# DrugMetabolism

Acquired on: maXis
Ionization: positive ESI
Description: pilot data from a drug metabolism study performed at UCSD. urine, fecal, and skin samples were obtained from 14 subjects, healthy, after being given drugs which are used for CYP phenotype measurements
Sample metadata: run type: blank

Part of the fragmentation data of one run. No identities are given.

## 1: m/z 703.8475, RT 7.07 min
       m/z  intensità
  365.1372        100
  117.0863         38
  175.1281         30
  233.1763         17
  366.1437         15
  309.2798         13
  108.0813         11
  101.0895         10
  115.0715          9
  465.3495          5
  234.1723          5
  134.0865          5
  228.8181          5
   87.0374          5

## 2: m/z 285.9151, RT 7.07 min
       m/z  intensità
  261.8932        100
  263.8885         54
  279.9035         48
  243.8833         39
  233.8967         33
  235.8889         20
  251.9114         19
  215.8862         17
  238.8793         16
  222.8615         15
  281.9011         13
  258.8855         11
  230.8576         11
  253.9089          9

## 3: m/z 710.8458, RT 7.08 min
       m/z  intensità
  707.5783        100
  365.1345         86
  708.5833         62
  366.1400         46
  117.0860         14
  186.1203         12
  101.0914         10
  175.1271         10
  204.1546          8
  137.1065          8
  115.0681          7
  505.3344          6
   87.0381          6
  273.2042          6

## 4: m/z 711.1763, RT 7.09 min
       m/z  intensità
  707.5821        100
  365.1364         94
  366.1349         80
  708.5842         77
  709.5952         27
  137.1054         21
  195.1439         18
  273.1846         18
  175.1283         15
  291.2170         14
  101.0912         14
  253.8408         13
  157.1199         13
  166.1283         12

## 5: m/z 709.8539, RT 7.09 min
       m/z  intensità
  365.1346        100
  707.5790         67
  366.1392         30
  706.4880          8
  166.1259          7
  175.1300          6
  137.1019          6
  273.1917          5
  115.0706          5
  367.1381          4

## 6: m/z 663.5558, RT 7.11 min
       m/z  intensità
  663.5551        100
  607.3968         17
  551.3137         16
  176.9896          9
  243.1510          9
  310.7056          9
  212.9767          8
  439.1905          8
  178.8768          8
  327.0768          8
  337.1019          8
  613.9822          8
  115.0767          7
   85.0950          7

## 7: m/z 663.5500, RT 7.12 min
       m/z  intensità
  663.5549        100
  608.3870         20
  495.2605         14
  552.3260         14
  551.3251         13
  284.2697         10
  496.2719         10
  325.0426          8
  327.0910          8
  320.2557          8
  404.1176          8
  604.5121          7
  323.1717          7
  351.2179          7

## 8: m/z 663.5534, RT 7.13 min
       m/z  intensità
  663.5548        100
  607.3923         13
  551.3325         11
  284.2639          9
  496.2627          8
  608.4124          7
  195.1474          5
  321.2153          5
  246.1082          5
  643.5902          5
  634.3099          5
  495.2319          5
  351.9511          5
  639.0214          5

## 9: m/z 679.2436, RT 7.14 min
       m/z  intensità
  365.1354        100
  337.1021         38
  366.1396         22
  338.1070          9

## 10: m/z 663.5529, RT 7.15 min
       m/z  intensità
  663.5510        100
  607.3927          9
  495.2667          8
  283.2620          6
  496.2701          6
  365.1382          5
  338.1092          5
  608.3894          5
  551.3333          4
  493.9957          4
  553.3357          4
  207.1228          4
  317.1696          3
  323.1538          3

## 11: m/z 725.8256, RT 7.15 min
       m/z  intensità
  725.8328        100
  663.4548         39
  233.1694         23
  175.1269         22
  409.2657         20
  117.0867         18
  664.4480         16
  495.2612         15
  574.3910         14
  723.8341         11
  679.4594         11
  137.0997         10
  265.1907         10
  344.9214         10

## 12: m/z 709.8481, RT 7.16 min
       m/z  intensità
  365.1342        100
  366.1391         30
  707.5759         19
  117.0861         17
  175.1283         12
  108.0805         10
  115.0710          9
  215.1517          9
  233.1716          8
  137.1008          8
   87.0368          7
  253.8416          7
   99.0755          7
  244.1664          7

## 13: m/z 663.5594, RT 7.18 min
       m/z  intensità
  663.5516        100
  607.3840         14
  552.3199          9
  166.1166          8
  439.2127          7
  496.2586          7
  551.3218          7
  311.2888          7
  573.5260          7
  513.0053          6
  383.1382          6
  553.2805          5
  158.9806          5
  481.2595          5

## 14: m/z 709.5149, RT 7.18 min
       m/z  intensità
  365.1351        100
  366.1390         39
  707.5732         38
  166.1254         16
  117.0863         14
  195.1469         12
  233.1736         11
  108.0832         11
  175.1288          9
  679.4585          7
  224.1625          7
  215.1444          6
  447.3023          6
   99.0734          6

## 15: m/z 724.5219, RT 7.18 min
       m/z  intensità
  117.0873        100
  233.1704         78
  664.4661         66
  664.4435         64
  193.7687         63
  552.3308         58
  663.4512         54
  213.1199         53
  686.4453         53
  291.1514         50
  407.3813         49
  554.3758         49
  232.1123         47
  438.2868         47

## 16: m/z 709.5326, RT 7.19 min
       m/z  intensità
  365.1342        100
  707.5776         26
  366.1390         22
  175.1299         19
  108.0815         17
  117.0865         11
  157.1192          9
  195.1478          8
  215.1434          8
  206.1361          7
   81.0254          7
  137.1003          6
  233.1750          5
  302.2069          4

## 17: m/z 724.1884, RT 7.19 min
       m/z  intensità
  663.4509        100
  357.2005         71
  607.3892         71
   99.0741         65
  685.4362         55
  175.1355         51
  137.1035         46
  665.4567         39
  261.1369         35
  328.1824         33
  438.2828         33
  577.5450         32
  242.1284         31
  686.0647         29

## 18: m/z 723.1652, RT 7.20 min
       m/z  intensità
  663.4555        100
  117.0863         96
  233.1744         94
  175.1266         67
  551.3293         66
  664.4652         66
  607.3874         60
  302.2089         58
   81.0253         54
  720.8542         46
   87.0376         44
  234.1673         42
  157.1188         39
  447.2965         39

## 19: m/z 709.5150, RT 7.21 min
       m/z  intensità
  365.1351        100
  366.1420         20
  707.5817         16
  117.0871         14
  166.1263         12
  137.1014          8
  215.1416          8
  175.1300          8
  679.4633          7
  398.2745          6
  115.0714          5
  447.2954          5
  291.2130          5
  206.1364          5

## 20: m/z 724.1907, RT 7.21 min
       m/z  intensità
  663.4573        100
  607.3845         36
  175.1299         29
  664.4524         28
  305.8733         23
  290.1576         23
  551.3213         22
  233.1787         21
  551.3619         20
  271.1589         20
  101.0919         19
  495.2635         19
  117.0844         18
  157.1231         18

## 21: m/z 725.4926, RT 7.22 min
       m/z  intensità
  725.4976        100
  664.4679         68
  663.4569         62
  175.1281         50
  117.0850         48
  233.1745         42
  101.0853         34
  115.0715         34
  495.2697         32
  166.1253         31
  193.7690         30
  607.4034         30
  108.0806         29
   99.0744         27

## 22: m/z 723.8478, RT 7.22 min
       m/z  intensità
  663.4559        100
  175.1304         74
   99.0748         68
  607.3929         65
  101.0902         64
  108.0811         63
  117.0846         62
  664.4612         62
  721.6943         45
  720.5021         41
  444.2729         33
  685.4454         33
  166.1224         32
  608.3964         32

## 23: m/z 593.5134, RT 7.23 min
       m/z  intensità
  593.5140        100
  457.8239          9
  356.0735          8
  347.1927          8
  549.5034          8
  139.0672          7
  187.0246          7
  203.1750          7
  376.7139          7
  354.3264          7
  179.9789          6
  228.2291          6
  328.3526          6
  537.4808          6

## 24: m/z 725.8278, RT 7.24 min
       m/z  intensità
  725.8317        100
  663.4580         59
  117.0860         44
  175.1277         32
  664.4551         30
   99.0750         28
  273.1852         21
  166.1266         21
  551.3308         20
  608.3904         20
  262.1930         19
  467.3088         18
  322.7153         15
  665.4480         15

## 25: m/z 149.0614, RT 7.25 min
       m/z  intensità
  106.0741        100
  116.9697         97
  130.0834         97
  137.0245         77
  133.0854         73
   89.0511         60

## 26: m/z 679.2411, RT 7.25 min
       m/z  intensità
  365.1355        100
  337.1042         45
  366.1381         24
  338.1060         12

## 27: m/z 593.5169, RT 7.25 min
       m/z  intensità
  593.5088        100
  235.2042         10
  547.9940          9
  337.0983          9
  433.2903          8
  590.9438          7
  353.0397          7
  175.1326          6
  487.3951          6
  199.0143          6
  361.2109          6
  469.0008          6
  137.1067          5
  485.4363          5

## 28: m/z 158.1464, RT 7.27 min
       m/z  intensità
  158.1493        100
  115.9577         32
  140.0710         17
  141.0844         10
  116.9679          9
  135.9655          7
  142.0898          5

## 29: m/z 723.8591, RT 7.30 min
       m/z  intensità
  117.0849        100
  664.4465         72
  607.3893         63
  663.4556         60
  495.2652         52
  328.6849         42
  349.2619         40
  228.8228         36
   99.0742         33
  115.0696         33
  261.0329         33
  267.1848         33
  496.3347         30
  718.8290         29

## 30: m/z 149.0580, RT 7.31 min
       m/z  intensità
  149.0566        100
  105.0275         12
  116.9686          5
